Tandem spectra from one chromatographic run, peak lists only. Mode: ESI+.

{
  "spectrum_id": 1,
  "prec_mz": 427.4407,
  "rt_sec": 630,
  "MZ": [200.988, 226.950, 284.130, 294.951, 357.151, 362.922, 377.696, 410.761, 424.483, 425.356],
  "rel_int": [0.10, 1.00, 0.13, 0.08, 0.07, 0.10, 0.10, 0.08, 0.14, 0.20]
}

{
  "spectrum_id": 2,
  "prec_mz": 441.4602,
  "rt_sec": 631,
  "MZ": [185.889, 254.085, 261.220, 371.157, 385.193, 398.371, 400.376, 406.214, 411.468, 439.269],
  "rel_int": [1.00, 0.73, 0.75, 0.98, 0.73, 0.75, 0.98, 0.87, 0.73, 0.84]
}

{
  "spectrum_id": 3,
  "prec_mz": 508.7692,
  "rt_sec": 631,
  "MZ": [158.965, 184.886, 191.098, 240.267, 247.239, 259.089, 266.118, 284.298, 441.296, 442.296],
  "rel_int": [0.30, 0.26, 0.27, 0.28, 0.35, 0.27, 0.34, 0.29, 1.00, 0.26]
}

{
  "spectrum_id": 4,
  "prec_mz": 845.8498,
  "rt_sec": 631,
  "MZ": [226.951, 427.272, 427.303, 441.299, 442.299, 442.348, 521.310, 777.548, 778.553, 779.553],
  "rel_int": [0.26, 0.18, 0.20, 0.18, 0.15, 0.12, 0.13, 1.00, 0.35, 0.31]
}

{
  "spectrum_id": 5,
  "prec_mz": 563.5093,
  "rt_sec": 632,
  "MZ": [226.951, 430.912, 434.243, 435.253, 447.218, 448.223, 461.235, 535.264, 535.302, 536.308],
  "rel_int": [0.78, 0.48, 0.65, 0.99, 0.82, 0.48, 0.49, 1.00, 0.99, 0.53]
}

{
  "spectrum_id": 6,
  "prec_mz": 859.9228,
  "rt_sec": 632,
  "MZ": [290.065, 315.152, 320.865, 327.237, 439.278, 441.296, 442.298, 466.530, 522.591, 524.600],
  "rel_int": [0.07, 0.21, 0.07, 0.08, 0.08, 1.00, 0.46, 0.13, 0.13, 0.09]
}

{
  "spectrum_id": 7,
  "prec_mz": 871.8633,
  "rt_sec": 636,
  "MZ": [158.966, 226.952, 430.910, 457.273, 458.275, 519.291, 525.333, 803.562, 804.565, 805.565],
  "rel_int": [0.07, 0.26, 0.11, 0.33, 0.08, 0.11, 0.06, 1.00, 0.50, 0.11]
}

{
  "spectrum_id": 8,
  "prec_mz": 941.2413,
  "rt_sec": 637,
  "MZ": [158.963, 226.951, 362.930, 522.594, 523.598, 634.863, 777.560, 803.566, 804.560, 805.564],
  "rel_int": [0.10, 0.26, 0.10, 1.00, 0.46, 0.10, 0.12, 0.51, 0.23, 0.14]
}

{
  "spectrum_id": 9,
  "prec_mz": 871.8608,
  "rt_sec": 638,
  "MZ": [226.949, 362.924, 441.301, 457.269, 458.273, 566.893, 634.885, 803.567, 804.569, 805.569],
  "rel_int": [0.26, 0.12, 0.15, 0.35, 0.12, 0.12, 0.07, 1.00, 0.44, 0.10]
}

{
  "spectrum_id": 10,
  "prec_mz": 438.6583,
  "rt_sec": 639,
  "MZ": [121.101, 194.084, 301.174, 302.976, 315.181, 356.195, 371.165, 372.162, 373.184, 389.189],
  "rel_int": [0.40, 0.56, 0.43, 0.42, 0.48, 0.47, 1.00, 0.69, 0.43, 0.40]
}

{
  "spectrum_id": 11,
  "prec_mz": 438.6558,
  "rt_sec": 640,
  "MZ": [144.984, 147.110, 158.963, 202.122, 315.154, 316.164, 372.166, 375.374, 401.749, 436.376],
  "rel_int": [0.83, 0.81, 0.81, 0.87, 0.85, 0.83, 0.90, 0.83, 1.00, 0.88]
}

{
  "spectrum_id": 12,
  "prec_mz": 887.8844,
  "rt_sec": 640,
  "MZ": [226.948, 430.920, 441.299, 466.534, 467.536, 591.271, 592.249, 609.267, 610.260, 803.545],
  "rel_int": [0.15, 0.14, 0.20, 1.00, 0.63, 0.15, 0.15, 0.30, 0.13, 0.11]
}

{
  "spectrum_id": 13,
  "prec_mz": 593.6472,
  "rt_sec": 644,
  "MZ": [138.027, 211.054, 313.271, 366.240, 379.246, 449.325, 450.335, 456.834, 524.848, 575.502],
  "rel_int": [0.49, 0.44, 1.00, 0.42, 0.41, 0.49, 0.49, 0.38, 0.37, 0.49]
}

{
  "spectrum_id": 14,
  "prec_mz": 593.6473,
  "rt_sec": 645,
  "MZ": [173.077, 198.052, 211.059, 223.129, 313.270, 337.268, 388.853, 450.330, 456.839, 482.318],
  "rel_int": [0.63, 0.43, 0.51, 0.54, 1.00, 0.43, 0.77, 0.62, 0.45, 0.47]
}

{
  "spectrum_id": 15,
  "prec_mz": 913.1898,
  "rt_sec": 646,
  "MZ": [440.166, 494.566, 495.570, 497.305, 777.548, 778.551, 779.557, 909.639, 910.654, 911.655],
  "rel_int": [0.12, 1.00, 0.51, 0.13, 0.51, 0.35, 0.15, 0.20, 0.20, 0.15]
}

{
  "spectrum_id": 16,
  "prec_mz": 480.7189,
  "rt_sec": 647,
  "MZ": [146.145, 206.081, 259.325, 284.340, 315.219, 433.427, 441.378, 442.387, 443.385, 459.111],
  "rel_int": [0.07, 0.06, 0.07, 0.07, 0.07, 0.07, 1.00, 0.29, 0.07, 0.07]
}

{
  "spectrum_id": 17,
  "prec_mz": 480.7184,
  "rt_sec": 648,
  "MZ": [177.002, 213.240, 288.042, 379.459, 396.305, 423.488, 441.461, 442.464, 443.473, 444.105],
  "rel_int": [0.05, 0.05, 0.08, 0.05, 0.05, 0.06, 1.00, 0.34, 0.09, 0.06]
}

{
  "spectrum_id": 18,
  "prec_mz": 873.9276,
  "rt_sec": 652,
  "MZ": [158.991, 226.995, 430.992, 441.379, 442.383, 455.396, 456.396, 593.386, 803.722, 804.722],
  "rel_int": [0.26, 0.32, 0.14, 0.34, 0.24, 1.00, 0.15, 0.16, 0.26, 0.35]
}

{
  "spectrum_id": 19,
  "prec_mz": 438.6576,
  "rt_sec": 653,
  "MZ": [205.786, 262.872, 316.230, 343.229, 371.227, 394.668, 418.147, 436.427, 436.951, 438.663],
  "rel_int": [0.39, 0.41, 0.45, 0.38, 1.00, 0.37, 0.41, 0.46, 0.56, 0.62]
}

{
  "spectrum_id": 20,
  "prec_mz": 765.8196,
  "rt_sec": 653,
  "MZ": [226.994, 325.333, 430.991, 469.367, 484.381, 497.403, 498.400, 499.001, 509.407, 566.989],
  "rel_int": [1.00, 0.24, 0.37, 0.23, 0.18, 0.70, 0.22, 0.35, 0.21, 0.20]
}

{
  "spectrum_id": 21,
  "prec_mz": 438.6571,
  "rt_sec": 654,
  "MZ": [249.130, 253.966, 302.240, 304.049, 316.223, 340.423, 368.395, 370.775, 371.240, 436.477],
  "rel_int": [0.49, 0.61, 0.64, 0.48, 0.67, 0.57, 0.49, 0.61, 1.00, 0.59]
}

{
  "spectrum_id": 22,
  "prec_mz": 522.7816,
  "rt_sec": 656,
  "MZ": [184.921, 320.922, 377.166, 377.762, 388.923, 455.034, 455.399, 456.396, 507.732, 520.674],
  "rel_int": [1.00, 0.26, 0.24, 0.28, 0.34, 0.25, 0.97, 0.43, 0.25, 0.48]
}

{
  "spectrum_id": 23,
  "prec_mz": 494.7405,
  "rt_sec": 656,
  "MZ": [158.996, 216.148, 226.993, 310.902, 363.001, 407.199, 455.400, 456.403, 457.404, 460.356],
  "rel_int": [0.07, 0.07, 0.49, 0.07, 0.13, 0.07, 1.00, 0.34, 0.13, 0.08]
}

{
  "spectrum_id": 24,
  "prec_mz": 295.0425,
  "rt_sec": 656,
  "MZ": [90.990, 128.843, 143.155, 158.993, 159.055, 160.163, 180.951, 226.993, 238.181, 293.187],
  "rel_int": [0.08, 0.08, 0.07, 1.00, 0.08, 0.21, 0.09, 0.47, 0.09, 0.08]
}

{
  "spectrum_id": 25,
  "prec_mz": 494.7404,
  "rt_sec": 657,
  "MZ": [159.022, 227.037, 357.276, 363.063, 431.072, 433.370, 455.484, 456.488, 471.986, 492.733],
  "rel_int": [0.27, 0.60, 0.12, 0.16, 0.12, 0.08, 1.00, 0.23, 0.11, 0.38]
}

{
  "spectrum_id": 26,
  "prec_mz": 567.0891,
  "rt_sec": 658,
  "MZ": [159.023, 160.028, 227.035, 295.048, 363.063, 431.075, 455.477, 456.490, 564.816, 564.852],
  "rel_int": [0.51, 0.10, 1.00, 0.10, 0.64, 0.24, 0.15, 0.13, 0.12, 0.10]
}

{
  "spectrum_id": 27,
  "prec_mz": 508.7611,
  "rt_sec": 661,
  "MZ": [182.929, 323.154, 371.236, 372.234, 385.185, 441.386, 442.377, 469.439, 505.394, 506.540],
  "rel_int": [0.47, 0.47, 0.81, 0.81, 0.68, 1.00, 0.58, 0.50, 0.55, 0.50]
}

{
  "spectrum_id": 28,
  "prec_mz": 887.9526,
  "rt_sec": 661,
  "MZ": [226.992, 455.399, 456.403, 457.405, 548.356, 559.326, 591.367, 608.387, 609.385, 610.391],
  "rel_int": [0.15, 1.00, 0.28, 0.13, 0.04, 0.04, 0.03, 0.03, 0.07, 0.05]
}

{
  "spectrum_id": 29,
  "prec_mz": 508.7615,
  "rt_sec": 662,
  "MZ": [227.128, 242.918, 372.153, 416.327, 441.296, 463.329, 467.295, 489.798, 505.331, 506.322],
  "rel_int": [0.76, 1.00, 0.78, 0.72, 0.74, 0.91, 0.90, 0.76, 0.83, 0.98]
}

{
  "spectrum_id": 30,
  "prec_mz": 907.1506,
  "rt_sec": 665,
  "MZ": [226.951, 259.067, 294.940, 362.929, 430.918, 498.902, 566.890, 634.874, 702.858, 770.846],
  "rel_int": [1.00, 0.13, 0.14, 0.39, 0.16, 0.22, 0.16, 0.14, 0.17, 0.25]
}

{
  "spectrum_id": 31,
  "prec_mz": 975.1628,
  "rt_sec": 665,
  "MZ": [226.950, 362.928, 378.994, 397.321, 430.911, 566.896, 702.865, 777.564, 838.839, 973.628],
  "rel_int": [1.00, 0.42, 0.11, 0.11, 0.30, 0.15, 0.29, 0.17, 0.24, 0.19]
}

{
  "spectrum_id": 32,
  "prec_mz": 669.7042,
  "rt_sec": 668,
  "MZ": [158.959, 181.932, 226.949, 235.132, 362.926, 430.910, 498.898, 566.890, 599.412, 666.987],
  "rel_int": [0.23, 0.14, 1.00, 0.22, 0.55, 0.29, 0.24, 0.14, 0.14, 0.30]
}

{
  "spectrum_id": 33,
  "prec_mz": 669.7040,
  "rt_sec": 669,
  "MZ": [226.949, 283.265, 362.921, 430.912, 536.815, 541.359, 566.882, 640.458, 666.985, 667.486],
  "rel_int": [1.00, 0.23, 0.48, 0.62, 0.16, 0.17, 0.20, 0.21, 0.26, 0.20]
}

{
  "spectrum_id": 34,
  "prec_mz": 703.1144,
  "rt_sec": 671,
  "MZ": [158.963, 226.951, 362.926, 430.913, 431.918, 498.903, 566.889, 669.461, 669.969, 670.466],
  "rel_int": [0.13, 0.69, 0.44, 1.00, 0.14, 0.27, 0.17, 0.10, 0.21, 0.08]
}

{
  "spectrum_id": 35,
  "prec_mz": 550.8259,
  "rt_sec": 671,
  "MZ": [141.059, 251.045, 307.106, 343.391, 441.213, 442.216, 497.278, 498.279, 515.295, 548.636],
  "rel_int": [0.04, 0.07, 0.07, 0.05, 0.16, 0.05, 1.00, 0.27, 0.04, 0.04]
}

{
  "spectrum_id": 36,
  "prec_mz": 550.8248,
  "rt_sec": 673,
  "MZ": [173.132, 385.150, 441.212, 497.277, 497.358, 498.281, 499.289, 515.284, 547.499],
  "rel_int": [0.03, 0.04, 0.18, 1.00, 0.03, 0.18, 0.03, 0.03, 0.04]
}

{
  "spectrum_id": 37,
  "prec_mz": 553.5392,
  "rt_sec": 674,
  "MZ": [216.920, 441.205, 497.276, 497.346, 498.278, 499.286, 550.627, 551.327, 551.368, 551.623],
  "rel_int": [0.06, 0.10, 1.00, 0.06, 0.37, 0.06, 0.23, 0.07, 0.08, 0.14]
}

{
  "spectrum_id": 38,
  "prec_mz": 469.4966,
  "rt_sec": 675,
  "MZ": [200.996, 266.019, 371.028, 416.446, 436.891, 437.682, 466.382, 466.428, 467.473, 467.904],
  "rel_int": [0.87, 0.96, 0.81, 0.85, 1.00, 0.80, 0.96, 0.94, 0.94, 0.85]
}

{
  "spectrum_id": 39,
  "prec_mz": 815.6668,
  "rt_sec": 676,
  "MZ": [150.170, 157.175, 158.999, 227.004, 363.009, 679.605, 753.729, 812.775, 812.916, 813.771],
  "rel_int": [0.54, 0.56, 1.00, 0.77, 0.72, 0.65, 0.72, 0.79, 0.58, 0.54]
}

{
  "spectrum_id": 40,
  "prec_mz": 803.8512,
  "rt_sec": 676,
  "MZ": [146.150, 158.999, 227.004, 295.003, 363.016, 431.017, 443.413, 499.013, 801.760, 801.822],
  "rel_int": [0.63, 0.45, 0.73, 0.41, 1.00, 0.76, 0.39, 0.41, 0.42, 0.35]
}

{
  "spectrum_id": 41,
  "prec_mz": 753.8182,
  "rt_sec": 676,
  "MZ": [107.992, 200.999, 227.003, 620.635, 621.624, 684.634, 709.533, 710.550, 713.543, 751.703],
  "rel_int": [0.49, 0.45, 1.00, 0.44, 0.44, 0.55, 0.84, 0.43, 0.43, 0.74]
}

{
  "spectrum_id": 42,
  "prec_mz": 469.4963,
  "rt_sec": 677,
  "MZ": [201.046, 254.317, 399.389, 466.540, 466.754, 467.032, 467.505, 467.545, 467.759, 467.831],
  "rel_int": [0.15, 0.07, 0.07, 0.10, 0.87, 0.22, 0.09, 0.09, 1.00, 0.07]
}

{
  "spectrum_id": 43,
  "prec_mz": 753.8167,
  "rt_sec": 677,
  "MZ": [227.058, 260.245, 267.298, 431.118, 533.320, 709.715, 710.713, 711.715, 751.186, 751.901],
  "rel_int": [1.00, 0.32, 0.34, 0.36, 0.31, 0.65, 0.71, 0.72, 0.35, 0.69]
}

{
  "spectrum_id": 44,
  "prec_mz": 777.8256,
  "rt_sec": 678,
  "MZ": [126.932, 363.099, 475.556, 497.545, 498.550, 499.136, 521.557, 645.768, 765.876, 776.252],
  "rel_int": [0.60, 0.72, 0.63, 1.00, 0.54, 0.55, 0.87, 0.64, 0.52, 0.68]
}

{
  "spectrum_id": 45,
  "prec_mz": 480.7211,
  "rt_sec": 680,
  "MZ": [107.990, 273.047, 314.798, 371.347, 410.046, 429.365, 440.252, 445.380, 465.532, 478.563],
  "rel_int": [0.61, 0.73, 0.72, 0.64, 0.80, 0.70, 0.64, 0.66, 0.63, 1.00]
}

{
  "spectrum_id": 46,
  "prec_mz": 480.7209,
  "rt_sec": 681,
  "MZ": [201.109, 254.281, 279.973, 290.180, 351.228, 381.967, 417.249, 430.927, 441.337, 478.150],
  "rel_int": [0.90, 0.82, 0.82, 0.82, 0.80, 0.77, 0.78, 1.00, 0.78, 0.92]
}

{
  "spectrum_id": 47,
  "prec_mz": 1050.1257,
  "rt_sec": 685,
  "MZ": [226.949, 293.968, 430.915, 498.902, 591.237, 621.474, 777.661, 888.652, 969.328, 1047.722],
  "rel_int": [1.00, 0.26, 0.36, 0.25, 0.25, 0.25, 0.36, 0.26, 0.38, 0.34]
}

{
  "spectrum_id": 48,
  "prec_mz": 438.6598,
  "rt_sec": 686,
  "MZ": [119.951, 173.049, 186.219, 262.176, 308.290, 371.160, 377.766, 406.222, 418.049, 423.044],
  "rel_int": [0.73, 0.62, 0.56, 0.55, 0.59, 1.00, 0.62, 0.59, 0.59, 0.58]
}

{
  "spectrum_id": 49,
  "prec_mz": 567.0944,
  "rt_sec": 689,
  "MZ": [158.962, 226.950, 282.322, 294.939, 362.925, 363.919, 364.929, 430.913, 469.374, 564.482],
  "rel_int": [0.37, 1.00, 0.08, 0.22, 0.99, 0.13, 0.11, 0.58, 0.09, 0.08]
}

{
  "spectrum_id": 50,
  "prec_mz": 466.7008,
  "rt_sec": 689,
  "MZ": [158.968, 214.248, 226.956, 228.954, 303.087, 333.103, 352.797, 399.244, 464.369, 464.515],
  "rel_int": [0.83, 0.64, 0.71, 0.62, 0.56, 0.57, 0.57, 0.60, 0.77, 1.00]
}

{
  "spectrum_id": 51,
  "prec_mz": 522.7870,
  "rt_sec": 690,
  "MZ": [216.925, 270.314, 282.314, 313.331, 318.868, 325.763, 368.412, 488.820, 519.803, 520.579],
  "rel_int": [0.70, 0.91, 0.44, 0.40, 0.40, 0.45, 0.42, 0.43, 0.41, 1.00]
}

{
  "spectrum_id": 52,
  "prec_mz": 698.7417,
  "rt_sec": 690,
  "MZ": [158.962, 226.950, 362.924, 430.912, 469.336, 498.898, 566.883, 588.459, 674.089, 695.443],
  "rel_int": [0.45, 1.00, 0.25, 0.67, 0.25, 0.34, 0.78, 0.25, 0.22, 0.24]
}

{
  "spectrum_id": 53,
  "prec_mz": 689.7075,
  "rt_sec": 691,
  "MZ": [140.041, 158.965, 226.945, 519.365, 520.365, 621.466, 622.470, 623.471, 643.452, 686.443],
  "rel_int": [0.19, 0.14, 0.21, 0.63, 0.45, 1.00, 0.42, 0.18, 0.26, 0.16]
}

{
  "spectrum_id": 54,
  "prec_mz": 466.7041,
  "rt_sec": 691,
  "MZ": [130.101, 214.250, 244.295, 288.947, 350.758, 362.914, 398.987, 450.467, 463.277, 464.515],
  "rel_int": [0.67, 0.88, 0.98, 0.75, 0.88, 1.00, 0.67, 0.90, 0.79, 0.75]
}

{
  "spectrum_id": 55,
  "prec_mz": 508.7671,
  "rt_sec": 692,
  "MZ": [226.951, 241.003, 242.284, 271.319, 294.942, 379.820, 453.026, 469.333, 505.387, 506.575],
  "rel_int": [1.00, 0.55, 0.51, 0.51, 0.61, 0.64, 0.61, 0.85, 0.52, 0.69]
}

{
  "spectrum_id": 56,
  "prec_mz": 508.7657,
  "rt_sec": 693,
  "MZ": [226.946, 252.876, 371.162, 398.226, 461.084, 469.334, 486.257, 499.398, 505.522, 506.560],
  "rel_int": [0.87, 0.67, 1.00, 0.72, 0.62, 0.90, 0.65, 0.69, 0.83, 0.64]
}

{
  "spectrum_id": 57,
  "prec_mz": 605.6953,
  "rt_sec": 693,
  "MZ": [203.979, 226.948, 296.935, 469.931, 576.673, 602.445, 603.415, 603.458, 603.471, 603.553],
  "rel_int": [0.46, 0.72, 0.39, 0.37, 0.37, 0.51, 0.83, 1.00, 0.55, 0.80]
}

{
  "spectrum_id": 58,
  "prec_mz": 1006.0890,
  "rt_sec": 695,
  "MZ": [158.963, 200.947, 226.951, 362.931, 430.916, 498.894, 566.889, 702.866, 1001.766, 1003.698],
  "rel_int": [0.39, 0.36, 1.00, 0.69, 0.63, 0.44, 0.73, 0.43, 0.45, 0.98]
}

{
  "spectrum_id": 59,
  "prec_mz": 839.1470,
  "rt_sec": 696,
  "MZ": [158.963, 226.951, 362.922, 408.870, 430.913, 498.909, 566.886, 567.892, 702.858, 770.840],
  "rel_int": [0.18, 1.00, 0.16, 0.11, 0.41, 0.09, 0.27, 0.13, 0.14, 0.15]
}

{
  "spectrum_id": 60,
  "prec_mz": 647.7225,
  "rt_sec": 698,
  "MZ": [394.269, 407.274, 478.364, 507.364, 518.394, 559.396, 560.397, 629.472, 630.482, 631.485],
  "rel_int": [0.12, 0.17, 0.12, 0.18, 0.20, 1.00, 0.32, 0.79, 0.59, 0.15]
}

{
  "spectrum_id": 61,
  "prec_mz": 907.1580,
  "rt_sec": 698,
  "MZ": [226.950, 294.939, 362.926, 430.911, 497.340, 566.885, 634.876, 702.873, 770.855, 904.661],
  "rel_int": [1.00, 0.11, 0.22, 0.21, 0.13, 0.11, 0.34, 0.17, 0.27, 0.12]
}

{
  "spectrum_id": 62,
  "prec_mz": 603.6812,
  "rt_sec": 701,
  "MZ": [158.963, 226.952, 293.214, 313.274, 362.928, 489.883, 498.902, 533.848, 574.486, 601.449],
  "rel_int": [0.38, 0.78, 0.38, 0.43, 0.50, 0.28, 0.29, 0.33, 0.30, 1.00]
}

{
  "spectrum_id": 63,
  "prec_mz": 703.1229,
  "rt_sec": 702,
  "MZ": [158.963, 226.951, 345.165, 362.928, 430.911, 498.899, 559.273, 566.890, 699.000, 701.573],
  "rel_int": [0.52, 0.95, 0.14, 0.47, 1.00, 0.39, 0.16, 0.17, 0.24, 0.16]
}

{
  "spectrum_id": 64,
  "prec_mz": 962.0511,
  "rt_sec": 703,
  "MZ": [226.951, 344.204, 362.928, 437.229, 519.227, 717.696, 773.523, 774.520, 822.023, 959.685],
  "rel_int": [0.80, 0.28, 0.42, 0.24, 0.29, 0.25, 0.45, 0.25, 0.25, 1.00]
}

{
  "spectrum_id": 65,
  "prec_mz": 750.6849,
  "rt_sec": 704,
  "MZ": [132.987, 226.954, 647.459, 695.349, 709.380, 710.387, 711.380, 712.381, 713.383, 748.604],
  "rel_int": [0.06, 0.17, 0.09, 0.07, 1.00, 0.59, 0.77, 0.34, 0.11, 0.07]
}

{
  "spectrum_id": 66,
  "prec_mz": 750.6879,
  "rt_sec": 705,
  "MZ": [159.007, 227.006, 431.020, 693.529, 694.532, 709.563, 710.566, 711.564, 712.563, 713.559],
  "rel_int": [0.04, 0.06, 0.06, 0.05, 0.06, 1.00, 0.42, 0.45, 0.16, 0.07]
}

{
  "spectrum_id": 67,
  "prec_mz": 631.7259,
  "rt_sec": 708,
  "MZ": [159.044, 227.067, 295.090, 363.112, 431.134, 499.158, 628.724, 628.788, 629.794, 629.848],
  "rel_int": [0.27, 1.00, 0.23, 0.88, 0.89, 0.19, 0.08, 0.10, 0.21, 0.10]
}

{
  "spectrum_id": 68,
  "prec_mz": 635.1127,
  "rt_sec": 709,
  "MZ": [159.043, 227.067, 228.069, 295.091, 363.112, 431.135, 499.161, 631.812, 631.881, 632.817],
  "rel_int": [0.14, 1.00, 0.15, 0.15, 0.88, 1.00, 0.19, 0.26, 0.10, 0.24]
}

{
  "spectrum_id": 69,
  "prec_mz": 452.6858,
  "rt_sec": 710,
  "MZ": [81.088, 159.041, 184.975, 219.030, 236.922, 297.143, 371.354, 385.425, 411.154, 415.228],
  "rel_int": [0.88, 0.77, 0.83, 0.81, 0.81, 0.73, 1.00, 0.71, 0.73, 0.73]
}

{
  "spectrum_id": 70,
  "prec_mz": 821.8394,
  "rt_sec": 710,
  "MZ": [227.065, 363.111, 469.514, 497.553, 498.565, 753.936, 754.939, 755.943, 756.957, 775.917],
  "rel_int": [0.34, 0.10, 0.15, 0.11, 0.12, 1.00, 0.44, 0.21, 0.11, 0.12]
}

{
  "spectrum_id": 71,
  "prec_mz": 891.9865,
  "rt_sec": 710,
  "MZ": [159.041, 227.068, 469.525, 495.826, 525.601, 539.520, 611.590, 753.935, 754.941, 755.939],
  "rel_int": [0.40, 0.75, 0.39, 0.31, 0.29, 0.34, 0.26, 1.00, 0.73, 0.25]
}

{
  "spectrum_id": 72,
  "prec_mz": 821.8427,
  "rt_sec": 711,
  "MZ": [159.005, 227.010, 285.318, 295.016, 363.019, 469.401, 497.441, 753.747, 754.748, 755.751],
  "rel_int": [0.08, 0.11, 0.06, 0.06, 0.06, 0.09, 0.06, 1.00, 0.57, 0.16]
}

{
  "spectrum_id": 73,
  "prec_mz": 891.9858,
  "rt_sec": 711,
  "MZ": [352.985, 494.698, 540.386, 609.219, 753.744, 754.752, 755.755, 756.756, 888.995, 889.964],
  "rel_int": [0.07, 0.12, 0.08, 0.08, 1.00, 0.55, 0.18, 0.08, 0.07, 0.08]
}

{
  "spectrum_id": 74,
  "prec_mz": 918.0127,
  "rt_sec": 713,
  "MZ": [123.091, 226.948, 520.243, 647.481, 753.550, 779.560, 780.565, 914.702, 915.524, 915.663],
  "rel_int": [0.26, 0.98, 0.30, 0.34, 0.62, 1.00, 0.41, 0.33, 0.28, 0.30]
}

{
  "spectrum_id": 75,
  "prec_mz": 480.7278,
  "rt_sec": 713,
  "MZ": [112.020, 199.811, 228.792, 242.276, 243.286, 321.210, 326.869, 387.716, 413.266, 447.060],
  "rel_int": [0.98, 0.84, 1.00, 0.98, 0.90, 0.96, 0.86, 1.00, 0.92, 0.84]
}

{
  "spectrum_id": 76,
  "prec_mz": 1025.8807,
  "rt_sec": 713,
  "MZ": [226.952, 537.308, 753.550, 754.552, 755.550, 775.529, 776.539, 843.515, 979.482, 1022.605],
  "rel_int": [0.23, 0.12, 1.00, 0.52, 0.18, 0.21, 0.16, 0.10, 0.24, 0.11]
}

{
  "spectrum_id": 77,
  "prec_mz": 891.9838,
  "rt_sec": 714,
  "MZ": [226.992, 469.362, 497.394, 498.392, 540.341, 592.600, 753.682, 754.687, 755.692, 845.666],
  "rel_int": [0.08, 0.06, 0.05, 0.09, 0.06, 0.05, 1.00, 0.47, 0.07, 0.05]
}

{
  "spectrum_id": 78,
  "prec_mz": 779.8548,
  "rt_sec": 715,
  "MZ": [127.073, 200.988, 226.993, 313.330, 475.410, 497.399, 498.402, 523.420, 524.419, 777.705],
  "rel_int": [0.11, 0.12, 0.12, 0.34, 0.13, 1.00, 0.30, 0.52, 0.20, 0.12]
}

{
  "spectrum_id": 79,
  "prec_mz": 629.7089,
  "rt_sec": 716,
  "MZ": [158.991, 226.994, 317.265, 362.984, 373.304, 530.960, 534.689, 626.627, 626.765, 627.775],
  "rel_int": [0.73, 0.66, 0.64, 0.61, 0.74, 0.57, 0.63, 0.68, 1.00, 0.87]
}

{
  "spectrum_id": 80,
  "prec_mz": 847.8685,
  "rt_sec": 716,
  "MZ": [362.989, 497.397, 497.463, 523.416, 779.705, 780.709, 781.709, 802.698, 815.828, 843.755],
  "rel_int": [0.11, 0.17, 0.07, 0.08, 1.00, 0.82, 0.22, 0.09, 0.08, 0.08]
}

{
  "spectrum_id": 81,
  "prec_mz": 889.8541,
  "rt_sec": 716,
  "MZ": [226.991, 470.371, 497.399, 540.346, 753.683, 754.689, 755.689, 756.713, 887.825, 887.928],
  "rel_int": [0.05, 0.06, 0.07, 0.04, 1.00, 0.52, 0.17, 0.04, 0.04, 0.04]
}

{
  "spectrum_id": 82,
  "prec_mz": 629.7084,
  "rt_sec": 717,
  "MZ": [75.032, 191.183, 226.954, 317.214, 362.926, 425.133, 503.784, 562.351, 627.476, 627.668],
  "rel_int": [0.38, 0.34, 0.42, 1.00, 0.76, 0.40, 0.40, 0.40, 0.83, 0.76]
}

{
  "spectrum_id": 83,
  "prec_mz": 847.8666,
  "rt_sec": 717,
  "MZ": [226.957, 313.269, 497.305, 498.317, 523.325, 779.562, 780.567, 781.569, 782.575, 801.549],
  "rel_int": [0.04, 0.04, 0.13, 0.04, 0.08, 1.00, 0.52, 0.16, 0.05, 0.07]
}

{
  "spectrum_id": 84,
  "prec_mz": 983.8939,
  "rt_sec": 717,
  "MZ": [563.310, 753.549, 779.565, 780.569, 781.563, 801.559, 802.546, 917.653, 937.518, 980.696],
  "rel_int": [0.19, 0.22, 1.00, 0.58, 0.19, 0.20, 0.24, 0.20, 0.29, 0.21]
}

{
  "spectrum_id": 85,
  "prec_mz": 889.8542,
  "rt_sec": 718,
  "MZ": [497.314, 525.333, 539.252, 548.252, 592.249, 678.687, 753.549, 754.547, 755.555, 887.694],
  "rel_int": [0.11, 0.07, 0.10, 0.06, 0.06, 0.06, 1.00, 0.36, 0.12, 0.11]
}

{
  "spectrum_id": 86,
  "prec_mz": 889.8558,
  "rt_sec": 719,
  "MZ": [165.099, 469.271, 494.572, 497.304, 539.240, 684.616, 753.550, 754.550, 755.561, 887.575],
  "rel_int": [0.12, 0.16, 0.16, 0.22, 0.25, 0.12, 1.00, 0.51, 0.30, 0.15]
}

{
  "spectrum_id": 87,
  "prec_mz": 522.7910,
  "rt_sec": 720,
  "MZ": [147.153, 295.018, 319.236, 412.869, 454.288, 507.390, 519.471, 519.706, 520.525, 520.573],
  "rel_int": [0.80, 0.80, 0.82, 0.89, 0.80, 0.75, 0.82, 1.00, 0.80, 0.93]
}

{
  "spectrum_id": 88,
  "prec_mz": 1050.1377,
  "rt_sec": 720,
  "MZ": [227.010, 383.386, 563.454, 576.334, 779.772, 780.776, 781.773, 801.752, 869.767, 1005.780],
  "rel_int": [0.18, 0.10, 0.11, 0.10, 1.00, 0.48, 0.32, 0.25, 0.10, 0.21]
}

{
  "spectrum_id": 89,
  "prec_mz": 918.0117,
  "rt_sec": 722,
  "MZ": [239.301, 497.440, 523.461, 524.450, 779.360, 779.769, 780.774, 781.778, 782.779, 915.893],
  "rel_int": [0.06, 0.08, 0.08, 0.07, 0.05, 1.00, 0.51, 0.23, 0.06, 0.06]
}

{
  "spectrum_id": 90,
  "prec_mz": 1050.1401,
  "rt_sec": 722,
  "MZ": [227.003, 494.685, 563.462, 753.739, 779.769, 780.771, 781.774, 801.749, 1005.777, 1006.775],
  "rel_int": [0.10, 0.09, 0.08, 0.08, 1.00, 0.65, 0.11, 0.11, 0.30, 0.15]
}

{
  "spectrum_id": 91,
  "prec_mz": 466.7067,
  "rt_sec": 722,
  "MZ": [130.026, 227.013, 279.191, 302.946, 329.320, 372.365, 464.332],
  "rel_int": [0.62, 1.00, 0.71, 0.88, 0.69, 0.81, 0.62]
}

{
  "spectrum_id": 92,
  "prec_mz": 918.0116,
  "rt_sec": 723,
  "MZ": [497.303, 498.309, 523.317, 524.330, 591.260, 779.560, 780.565, 781.569, 783.575, 915.649],
  "rel_int": [0.04, 0.05, 0.06, 0.04, 0.03, 1.00, 0.45, 0.14, 0.03, 0.04]
}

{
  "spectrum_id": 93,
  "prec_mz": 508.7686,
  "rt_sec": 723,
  "MZ": [123.115, 158.963, 210.004, 254.287, 282.281, 284.287, 347.225, 388.075, 441.292, 506.570],
  "rel_int": [0.79, 0.79, 0.70, 0.69, 0.72, 0.79, 0.89, 0.77, 0.72, 1.00]
}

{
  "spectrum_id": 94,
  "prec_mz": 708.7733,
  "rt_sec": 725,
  "MZ": [439.198, 440.206, 495.261, 496.270, 497.264, 551.326, 607.387, 608.390, 663.451, 664.454],
  "rel_int": [0.33, 0.25, 1.00, 0.43, 0.19, 0.57, 0.45, 0.27, 0.89, 0.21]
}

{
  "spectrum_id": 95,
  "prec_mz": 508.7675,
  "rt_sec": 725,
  "MZ": [167.009, 226.947, 256.256, 294.314, 368.875, 439.152, 443.199, 473.428, 477.841, 506.522],
  "rel_int": [0.73, 0.68, 0.81, 0.69, 0.86, 0.97, 0.78, 0.71, 0.88, 1.00]
}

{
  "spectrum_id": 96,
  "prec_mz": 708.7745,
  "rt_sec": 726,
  "MZ": [439.200, 495.263, 496.266, 497.272, 551.327, 552.330, 607.390, 663.450, 664.456, 665.454],
  "rel_int": [0.29, 1.00, 0.26, 0.10, 0.49, 0.18, 0.16, 0.72, 0.32, 0.14]
}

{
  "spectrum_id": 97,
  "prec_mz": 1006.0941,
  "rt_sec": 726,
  "MZ": [226.950, 382.154, 430.902, 467.201, 704.873, 780.571, 805.571, 836.524, 915.602, 1003.708],
  "rel_int": [1.00, 0.53, 0.90, 0.65, 0.64, 0.56, 0.71, 0.54, 0.56, 0.60]
}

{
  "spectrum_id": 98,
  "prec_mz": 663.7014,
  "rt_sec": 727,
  "MZ": [254.281, 383.140, 439.199, 440.205, 495.264, 496.265, 551.328, 607.389, 608.396, 661.490],
  "rel_int": [0.14, 0.35, 0.43, 0.16, 1.00, 0.22, 0.20, 0.44, 0.28, 0.32]
}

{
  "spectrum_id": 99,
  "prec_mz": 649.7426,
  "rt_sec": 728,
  "MZ": [181.074, 198.049, 211.056, 227.974, 277.186, 407.278, 476.378, 547.396, 631.483, 647.440],
  "rel_int": [0.30, 0.31, 1.00, 0.33, 0.34, 0.33, 0.31, 0.58, 0.35, 0.82]
}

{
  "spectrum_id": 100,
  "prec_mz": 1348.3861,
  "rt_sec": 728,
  "MZ": [575.312, 685.434, 686.437, 687.442, 688.455, 805.558, 1178.814],
  "rel_int": [0.03, 1.00, 0.51, 0.07, 0.05, 0.04, 0.04]
}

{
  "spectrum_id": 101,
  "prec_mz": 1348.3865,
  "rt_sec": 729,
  "MZ": [159.005, 227.008, 363.015, 431.031, 573.608, 680.677, 685.612, 686.614, 687.614, 779.759],
  "rel_int": [0.04, 0.07, 0.04, 0.07, 0.03, 0.03, 1.00, 0.54, 0.18, 0.05]
}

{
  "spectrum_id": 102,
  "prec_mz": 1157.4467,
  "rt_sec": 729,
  "MZ": [159.010, 227.009, 363.017, 431.022, 494.692, 495.697, 496.695, 499.024, 758.543, 779.761],
  "rel_int": [0.06, 0.17, 0.06, 0.16, 1.00, 0.41, 0.07, 0.06, 0.05, 0.06]
}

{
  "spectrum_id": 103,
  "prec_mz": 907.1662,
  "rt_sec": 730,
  "MZ": [159.045, 227.066, 241.302, 295.093, 363.113, 431.136, 567.185, 635.203, 703.225, 771.251],
  "rel_int": [0.17, 1.00, 0.20, 0.20, 0.56, 0.16, 0.18, 0.46, 0.43, 0.33]
}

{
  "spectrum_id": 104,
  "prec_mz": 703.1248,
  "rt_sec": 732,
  "MZ": [159.046, 227.067, 363.114, 431.135, 439.432, 495.518, 499.163, 551.611, 567.183, 663.796],
  "rel_int": [0.40, 1.00, 0.40, 0.59, 0.32, 0.93, 0.23, 0.16, 0.16, 0.94]
}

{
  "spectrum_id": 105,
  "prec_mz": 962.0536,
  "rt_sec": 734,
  "MZ": [227.065, 302.294, 363.108, 421.100, 528.479, 567.242, 688.528, 722.701, 754.942, 899.254],
  "rel_int": [0.69, 0.57, 0.68, 1.00, 0.63, 0.55, 0.55, 0.61, 0.59, 0.85]
}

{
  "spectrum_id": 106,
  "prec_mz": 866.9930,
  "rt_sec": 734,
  "MZ": [159.046, 227.066, 533.527, 534.531, 592.570, 593.580, 594.582, 635.196, 703.215, 770.955],
  "rel_int": [0.20, 0.66, 0.47, 0.17, 0.48, 1.00, 0.31, 0.18, 0.15, 0.16]
}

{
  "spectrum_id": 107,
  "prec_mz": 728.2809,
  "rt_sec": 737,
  "MZ": [685.608, 686.613, 687.617],
  "rel_int": [1.00, 0.52, 0.14]
}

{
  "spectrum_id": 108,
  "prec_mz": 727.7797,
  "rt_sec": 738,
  "MZ": [363.101, 685.781, 686.784, 687.789, 688.792],
  "rel_int": [0.03, 1.00, 0.51, 0.13, 0.03]
}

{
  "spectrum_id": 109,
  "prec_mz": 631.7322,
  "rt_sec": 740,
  "MZ": [159.003, 227.007, 295.014, 363.015, 431.025, 432.022, 499.032, 628.550, 629.536, 629.638],
  "rel_int": [0.49, 1.00, 0.17, 0.46, 0.55, 0.13, 0.22, 0.11, 0.11, 0.15]
}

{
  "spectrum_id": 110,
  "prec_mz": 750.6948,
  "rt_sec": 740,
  "MZ": [227.007, 469.406, 490.467, 525.476, 685.609, 686.615, 709.562, 710.562, 711.565, 712.565],
  "rel_int": [0.40, 0.38, 0.28, 0.41, 0.41, 0.25, 1.00, 0.51, 0.61, 0.39]
}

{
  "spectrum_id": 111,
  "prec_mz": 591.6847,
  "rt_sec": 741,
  "MZ": [158.967, 175.959, 226.954, 252.874, 313.276, 388.855, 589.407, 589.519, 589.746, 590.070],
  "rel_int": [0.22, 0.14, 0.46, 0.16, 0.17, 0.25, 1.00, 0.14, 0.43, 0.25]
}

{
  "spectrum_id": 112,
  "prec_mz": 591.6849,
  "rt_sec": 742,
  "MZ": [184.932, 216.984, 227.009, 313.359, 457.944, 494.692, 589.503, 589.556, 589.637, 589.892],
  "rel_int": [0.29, 0.27, 0.41, 0.35, 0.38, 0.37, 0.29, 0.95, 0.74, 1.00]
}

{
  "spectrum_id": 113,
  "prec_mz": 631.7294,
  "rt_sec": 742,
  "MZ": [159.003, 159.032, 227.010, 295.011, 363.022, 364.022, 431.028, 499.026, 629.534, 629.641],
  "rel_int": [0.39, 0.18, 1.00, 0.17, 0.69, 0.16, 0.53, 0.19, 0.13, 0.18]
}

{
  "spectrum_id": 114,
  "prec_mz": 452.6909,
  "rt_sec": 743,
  "MZ": [130.020, 146.158, 179.034, 208.152, 252.935, 381.308, 385.272, 385.321, 387.241, 411.389],
  "rel_int": [0.52, 0.85, 0.56, 0.55, 0.69, 0.51, 1.00, 0.56, 0.55, 0.51]
}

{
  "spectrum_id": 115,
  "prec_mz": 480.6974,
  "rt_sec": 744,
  "MZ": [149.137, 227.066, 282.900, 343.399, 344.100, 347.183, 455.214, 475.804, 478.512, 479.048],
  "rel_int": [1.00, 0.62, 0.70, 0.71, 0.71, 0.71, 0.79, 0.79, 0.77, 0.84]
}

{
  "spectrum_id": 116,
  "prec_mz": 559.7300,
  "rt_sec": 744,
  "MZ": [119.110, 254.042, 357.346, 442.099, 461.516, 470.457, 503.196, 511.359, 525.617, 557.723],
  "rel_int": [0.85, 0.93, 1.00, 0.84, 0.85, 0.84, 0.96, 0.91, 0.82, 0.84]
}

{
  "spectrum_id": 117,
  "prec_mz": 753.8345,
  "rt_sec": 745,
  "MZ": [227.008, 363.019, 469.393, 685.615, 686.609, 709.564, 710.565, 711.562, 712.561, 753.838],
  "rel_int": [0.57, 0.35, 0.33, 0.58, 0.39, 0.47, 0.60, 1.00, 0.38, 0.29]
}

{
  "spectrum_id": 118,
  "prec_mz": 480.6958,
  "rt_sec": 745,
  "MZ": [140.087, 174.928, 219.137, 227.017, 230.291, 343.230, 429.028, 475.439, 478.377, 478.508],
  "rel_int": [0.70, 0.65, 0.55, 0.61, 0.55, 0.57, 0.71, 0.58, 0.52, 1.00]
}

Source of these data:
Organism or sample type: Cyanobacteria
MS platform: maXis
Preparation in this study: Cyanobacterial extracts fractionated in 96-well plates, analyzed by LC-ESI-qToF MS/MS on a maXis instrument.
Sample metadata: method: LC-ESI-qToF MS/MS, maXis
Study: Cyanobacteria
Repository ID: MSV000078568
